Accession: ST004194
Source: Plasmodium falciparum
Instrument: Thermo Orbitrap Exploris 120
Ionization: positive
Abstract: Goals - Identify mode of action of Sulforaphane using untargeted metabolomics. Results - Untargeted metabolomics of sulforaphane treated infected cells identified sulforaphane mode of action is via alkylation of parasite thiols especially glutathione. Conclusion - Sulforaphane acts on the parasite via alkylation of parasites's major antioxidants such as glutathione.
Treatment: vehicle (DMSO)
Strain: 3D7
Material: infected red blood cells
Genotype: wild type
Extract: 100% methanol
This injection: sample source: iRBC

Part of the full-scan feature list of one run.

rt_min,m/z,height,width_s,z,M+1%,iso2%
6.23,742.539,7.2e5,46,-,-,-
6.23,148.097,5.4e5,6,-,-,-
6.23,752.559,5.0e5,21,-,-,-
6.23,207.124,4.7e5,65,-,-,-
6.23,840.703,4.6e5,11,-,-,-
6.23,702.563,4.4e5,16,-,-,-
6.23,707.542,3.8e5,23,-,-,-
6.23,549.326,3.7e5,5,-,-,-
6.24,813.621,8.1e5,36,-,-,-
6.24,776.608,6.5e5,17,-,-,-
6.24,90.522,6.3e5,29,-,-,-
6.24,800.673,5.6e5,33,-,-,-
6.24,760.632,5.0e5,45,-,-,-
6.24,762.529,4.9e5,16,-,-,-
6.24,807.574,4.6e5,22,-,-,-
6.24,184.073,4.5e5,29,-,-,-
6.24,714.508,4.2e5,34,-,-,-
6.24,767.542,3.9e5,41,-,-,-
6.24,706.594,3.6e5,22,-,-,-
6.24,90.634,3.5e5,4,-,-,-
6.24,78.287,2.9e5,16,-,-,-
6.26,720.555,8.8e5,25,1,39,-
6.26,259.202,8.1e5,29,-,-,-
6.26,842.719,5.7e5,35,-,-,-
6.26,132.102,5.6e5,18,-,-,-
6.26,734.626,5.4e5,23,-,-,-
6.26,749.589,4.5e5,15,-,-,-
6.26,314.280,4.0e5,15,-,-,-
6.26,698.255,3.8e5,114,-,-,-
6.26,101.071,3.6e5,10,-,-,-
6.26,817.652,3.1e5,23,-,-,-
6.26,281.105,2.7e5,6,-,-,-
6.27,252.109,5.1e5,10,-,-,-
6.27,839.701,4.7e5,33,-,-,-
6.27,764.606,3.4e5,28,-,-,-
6.27,794.848,3.3e5,10,-,-,-
6.27,772.622,3.2e5,31,-,-,-
6.27,80.037,3.1e5,120,-,-,-
6.27,634.541,3.0e5,10,-,-,-
6.27,516.401,2.9e5,20,-,-,-
6.29,189.123,2.1e6,29,1,11,-
6.29,836.616,9.7e5,49,-,-,-
6.29,271.075,8.5e5,9,-,-,-
6.29,124.039,8.3e5,12,-,-,-
6.29,780.554,7.9e5,58,1,64,-
6.29,802.632,6.7e5,31,-,-,-
6.29,760.643,5.4e5,16,-,-,-
6.29,81.619,4.8e5,39,-,-,-
6.29,828.704,3.5e5,20,-,-,-
6.29,757.622,3.2e5,28,-,-,-
6.29,734.880,3.1e5,9,-,-,-
6.29,737.579,2.6e5,42,-,-,-
6.30,162.149,2.3e6,16,1,12,-
6.30,117.139,1.4e6,78,-,-,-
6.30,744.590,9.6e5,46,-,-,-
6.30,706.539,7.3e5,40,-,-,-
6.30,834.601,5.1e5,55,1,49,-
6.30,84.286,4.5e5,52,-,-,-
6.30,636.556,4.4e5,68,-,-,-
6.30,741.526,3.9e5,37,-,-,-
6.30,829.715,3.3e5,26,-,-,-
6.30,770.568,3.0e5,14,-,-,-
6.32,87.625,1.9e6,30,-,-,-
6.32,84.622,1.6e6,55,-,-,-
6.32,756.554,1.3e6,42,1,55,-
6.32,809.589,1.2e6,67,-,-,-
6.32,87.401,6.3e5,49,-,-,-
6.32,816.649,5.3e5,10,-,-,-
6.32,814.632,3.8e5,32,1,67,-
6.32,818.710,3.3e5,38,-,-,-
6.33,382.180,1.4e6,12,-,-,-
6.33,812.617,1.4e6,46,-,-,-
6.33,88.076,9.5e5,100,-,-,-
6.33,748.586,8.7e5,25,-,-,-
6.33,369.352,5.6e5,53,-,-,-
6.33,730.575,5.5e5,16,-,-,-
6.33,235.913,4.7e5,16,-,-,-
6.33,340.273,4.3e5,5,-,-,-
6.33,84.733,3.2e5,43,-,-,-
6.33,843.730,3.2e5,16,-,-,-
6.33,794.569,3.0e5,16,1,75,-
6.33,760.514,2.6e5,8,-,-,-
6.33,755.430,2.5e5,5,-,-,-
6.33,814.556,2.5e5,17,-,-,-
6.33,213.178,2.5e5,8,-,-,-
6.35,775.605,1.8e6,48,-,-,-
6.35,806.570,6.3e5,60,-,-,-
6.35,679.550,5.4e5,15,-,-,-
6.35,837.619,4.6e5,47,-,-,-
6.35,90.634,3.4e5,26,-,-,-
6.35,227.183,3.3e5,17,-,-,-
6.35,700.862,3.3e5,9,-,-,-
6.35,134.081,3.3e5,7,-,-,-
6.35,656.415,2.7e5,6,-,-,-
6.35,750.543,2.4e5,11,-,-,-
6.36,118.086,2.3e6,12,-,-,-
6.36,745.558,5.9e5,57,-,-,-
6.36,453.317,3.5e5,12,-,-,-
6.36,74.060,3.0e5,18,-,-,-
6.36,713.363,2.6e5,10,-,-,-
